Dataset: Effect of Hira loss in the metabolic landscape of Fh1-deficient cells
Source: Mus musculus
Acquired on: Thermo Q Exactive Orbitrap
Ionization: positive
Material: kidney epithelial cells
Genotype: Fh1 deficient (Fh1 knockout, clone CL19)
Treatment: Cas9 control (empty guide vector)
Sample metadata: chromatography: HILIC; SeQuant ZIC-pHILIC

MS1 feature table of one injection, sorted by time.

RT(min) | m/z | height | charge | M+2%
1.30 | 856.583 | 9.9e5 | - | -
1.30 | 858.599 | 9.5e5 | - | -
1.30 | 675.439 | 9.0e5 | - | -
1.30 | 86.951 | 8.7e5 | - | -
1.30 | 860.614 | 8.7e5 | 1 | -
1.30 | 738.542 | 7.6e5 | - | -
1.30 | 820.583 | 7.4e5 | 1 | -
1.30 | 786.524 | 6.8e5 | 1 | -
1.30 | 785.508 | 6.5e5 | 2 | -
1.30 | 89.618 | 6.1e5 | - | -
1.30 | 714.507 | 6.0e5 | - | -
1.30 | 416.267 | 5.9e5 | - | -
1.30 | 678.476 | 5.8e5 | - | -
1.30 | 423.329 | 4.9e5 | - | -
1.30 | 86.727 | 4.0e5 | - | -
1.32 | 644.494 | 2.2e6 | 1 | -
1.32 | 796.582 | 1.9e6 | - | -
1.32 | 570.457 | 1.9e6 | 1 | -
1.32 | 97.819 | 1.3e6 | - | -
1.32 | 121.028 | 1.0e6 | - | -
1.32 | 658.509 | 9.5e5 | - | -
1.32 | 628.499 | 8.9e5 | - | -
1.32 | 697.452 | 7.7e5 | - | -
1.32 | 741.478 | 7.2e5 | - | -
1.32 | 504.320 | 6.9e5 | - | -
1.32 | 752.520 | 6.8e5 | - | -
1.32 | 719.465 | 6.7e5 | 2 | -
1.32 | 494.347 | 6.7e5 | - | -
1.32 | 672.524 | 6.6e5 | - | -
1.32 | 868.640 | 5.8e5 | - | -
1.32 | 822.597 | 5.3e5 | - | -
1.34 | 502.373 | 2.4e6 | 1 | -
1.34 | 546.400 | 2.3e6 | 1 | -
1.34 | 452.394 | 2.2e6 | 1 | -
1.34 | 540.446 | 1.7e6 | 1 | -
1.34 | 798.596 | 1.7e6 | - | -
1.34 | 590.426 | 1.6e6 | 1 | -
1.34 | 740.557 | 1.6e6 | 1 | -
1.34 | 688.521 | 1.5e6 | 1 | -
1.34 | 614.483 | 1.2e6 | 1 | -
1.34 | 778.573 | 1.2e6 | 1 | -
1.34 | 167.034 | 1.1e6 | - | -
1.34 | 702.539 | 1.0e6 | - | -
1.34 | 728.557 | 1.0e6 | 1 | -
1.34 | 690.505 | 9.9e5 | - | -
1.34 | 484.384 | 9.7e5 | - | -
1.34 | 71.084 | 9.2e5 | - | -
1.34 | 572.436 | 8.5e5 | - | -
1.34 | 721.590 | 8.3e5 | - | -
1.34 | 776.554 | 7.9e5 | - | -
1.34 | 830.569 | 7.7e5 | - | -
1.34 | 755.575 | 7.5e5 | - | -
1.34 | 482.369 | 7.3e5 | - | -
1.34 | 71.085 | 6.8e5 | - | -
1.34 | 616.462 | 6.6e5 | - | -
1.34 | 379.237 | 5.9e5 | - | -
1.34 | 90.066 | 5.7e5 | - | -
1.34 | 84.060 | 5.4e5 | - | -
1.34 | 261.148 | 5.3e5 | - | -
1.34 | 842.624 | 5.3e5 | - | -
1.34 | 508.457 | 5.1e5 | - | -
1.34 | 413.266 | 4.0e5 | - | -
1.34 | 85.397 | 3.4e5 | - | -
1.36 | 526.431 | 2.4e6 | 1 | -
1.36 | 770.566 | 2.3e6 | 1 | -
1.36 | 764.557 | 2.2e6 | - | -
1.36 | 399.250 | 2.0e6 | - | -
1.36 | 716.521 | 1.9e6 | 1 | -
1.36 | 496.420 | 1.9e6 | 1 | -
1.36 | 422.326 | 1.8e6 | - | -
1.36 | 742.536 | 1.7e6 | 1 | -
1.36 | 84.396 | 1.7e6 | - | -
1.36 | 81.170 | 1.5e6 | - | -
1.36 | 714.542 | 1.4e6 | - | -
1.36 | 584.473 | 1.3e6 | 1 | -
1.36 | 816.588 | 1.3e6 | 1 | -
1.36 | 634.452 | 1.3e6 | - | -
1.36 | 81.392 | 1.2e6 | - | -
1.36 | 862.629 | 9.9e5 | - | -
1.36 | 84.283 | 9.3e5 | - | -
1.36 | 183.136 | 9.3e5 | - | -
1.36 | 464.431 | 8.5e5 | - | -
1.36 | 87.175 | 8.3e5 | - | -
1.36 | 314.269 | 7.4e5 | - | -
1.36 | 189.640 | 7.3e5 | - | -
1.36 | 674.508 | 7.1e5 | - | -
1.36 | 824.614 | 6.6e5 | - | -
1.36 | 184.067 | 6.1e5 | - | -
1.36 | 422.383 | 6.0e5 | - | -
1.36 | 526.395 | 6.0e5 | - | -
1.36 | 78.279 | 5.9e5 | - | -
1.36 | 498.400 | 5.7e5 | - | -
1.36 | 78.503 | 5.3e5 | - | -
1.36 | 726.505 | 5.3e5 | - | -
1.36 | 660.488 | 5.2e5 | - | -
1.36 | 88.288 | 5.2e5 | - | -
1.36 | 82.951 | 4.9e5 | - | -
1.36 | 196.648 | 4.7e5 | - | -
1.36 | 804.590 | 4.5e5 | - | -
1.36 | 82.731 | 4.3e5 | - | -
1.36 | 87.062 | 4.2e5 | - | -
1.36 | 92.732 | 3.5e5 | - | -
1.36 | 586.452 | 3.4e5 | - | -
1.36 | 85.174 | 2.3e5 | - | -
1.38 | 720.551 | 2.4e6 | 1 | -
1.38 | 87.399 | 2.3e6 | - | -
1.38 | 184.073 | 2.0e6 | - | -
1.38 | 702.506 | 1.9e6 | 1 | -
1.38 | 84.620 | 1.8e6 | - | -
1.38 | 702.565 | 1.8e6 | - | -
1.38 | 81.505 | 1.8e6 | - | -
1.38 | 440.358 | 1.2e6 | - | -
1.38 | 87.510 | 1.0e6 | - | -
1.38 | 797.586 | 1.0e6 | - | -
1.38 | 528.410 | 9.6e5 | - | -
1.38 | 352.305 | 9.3e5 | - | -
1.38 | 676.490 | 7.9e5 | - | -
1.38 | 377.325 | 7.5e5 | - | -
1.38 | 420.404 | 7.2e5 | - | -
1.38 | 700.526 | 6.7e5 | - | -
1.38 | 79.840 | 6.5e5 | - | -
1.38 | 464.373 | 5.9e5 | - | -
1.38 | 89.953 | 5.0e5 | - | -
1.38 | 82.955 | 4.7e5 | - | -
1.38 | 88.064 | 4.4e5 | - | -
1.38 | 84.731 | 4.3e5 | - | -
1.40 | 689.558 | 2.0e6 | - | -
1.40 | 414.321 | 1.9e6 | 1 | -
1.40 | 359.164 | 1.5e6 | - | -
1.40 | 754.572 | 1.0e6 | - | -
1.40 | 692.521 | 9.7e5 | 1 | -
1.40 | 417.357 | 9.4e5 | - | -
1.40 | 190.144 | 9.3e5 | - | -
1.40 | 672.408 | 8.8e5 | 2 | -
1.40 | 320.315 | 8.1e5 | - | -
1.40 | 410.347 | 7.6e5 | - | -
1.40 | 694.421 | 6.4e5 | - | -
1.40 | 454.373 | 5.8e5 | - | -
1.40 | 407.336 | 5.8e5 | - | -
1.40 | 303.289 | 5.3e5 | - | -
1.40 | 87.286 | 3.3e5 | - | -
1.42 | 692.557 | 2.2e6 | 1 | -
1.42 | 675.542 | 1.6e6 | 1 | -
1.42 | 628.382 | 1.3e6 | 2 | -
1.42 | 584.356 | 1.3e6 | 2 | -
1.42 | 800.614 | 1.1e6 | 1 | -
1.42 | 562.343 | 1.1e6 | 2 | -
1.42 | 125.000 | 1.1e6 | - | -
1.42 | 396.332 | 9.1e5 | - | -
1.42 | 78.174 | 7.6e5 | - | -
1.42 | 370.295 | 7.1e5 | - | -
1.42 | 243.183 | 6.2e5 | - | -
1.42 | 432.368 | 5.4e5 | - | -
1.42 | 715.545 | 5.0e5 | - | -
1.42 | 205.143 | 4.3e5 | - | -
1.42 | 419.372 | 4.1e5 | - | -
1.43 | 771.607 | 2.4e6 | - | -
1.43 | 364.342 | 2.3e6 | - | -
1.43 | 285.133 | 2.2e6 | - | -
1.43 | 436.399 | 2.2e6 | 1 | -
1.43 | 650.395 | 1.1e6 | 2 | -
1.43 | 440.281 | 9.7e5 | - | -
1.43 | 518.318 | 8.6e5 | - | -
1.43 | 219.174 | 8.1e5 | - | -
1.43 | 316.284 | 7.6e5 | - | -
1.43 | 376.190 | 7.2e5 | - | -
1.43 | 333.300 | 7.1e5 | - | -
1.43 | 370.331 | 6.9e5 | - | -
1.43 | 289.273 | 6.9e5 | - | -
1.43 | 366.321 | 6.6e5 | - | -
1.43 | 428.300 | 6.5e5 | - | -
1.43 | 308.279 | 5.9e5 | - | -
1.43 | 413.323 | 5.8e5 | - | -
1.43 | 462.415 | 5.6e5 | - | -
1.43 | 395.242 | 5.6e5 | - | -
1.43 | 344.316 | 5.3e5 | - | -
1.43 | 78.503 | 5.2e5 | - | -
1.43 | 863.633 | 4.7e5 | - | -
1.43 | 277.180 | 4.6e5 | - | -
1.43 | 757.591 | 4.0e5 | - | -
1.43 | 183.387 | 4.0e5 | - | -
1.45 | 292.284 | 2.3e6 | 1 | -
1.45 | 720.584 | 2.2e6 | - | -
1.45 | 267.122 | 1.7e6 | - | -
1.45 | 692.405 | 1.4e6 | - | -
1.45 | 606.369 | 1.2e6 | 2 | -
1.45 | 431.094 | 1.1e6 | - | -
1.45 | 540.330 | 9.8e5 | - | -
1.45 | 799.600 | 8.9e5 | - | -
1.45 | 306.300 | 8.3e5 | - | -
1.45 | 272.185 | 7.7e5 | - | -
1.45 | 98.984 | 7.5e5 | - | -
1.45 | 811.666 | 7.5e5 | - | -
1.45 | 733.588 | 7.4e5 | - | -
1.45 | 323.185 | 7.3e5 | - | -
1.45 | 608.385 | 6.3e5 | - | -
1.45 | 496.303 | 6.2e5 | - | -
1.45 | 140.011 | 5.9e5 | - | -
1.45 | 209.153 | 5.9e5 | - | -
1.45 | 255.159 | 5.6e5 | - | -
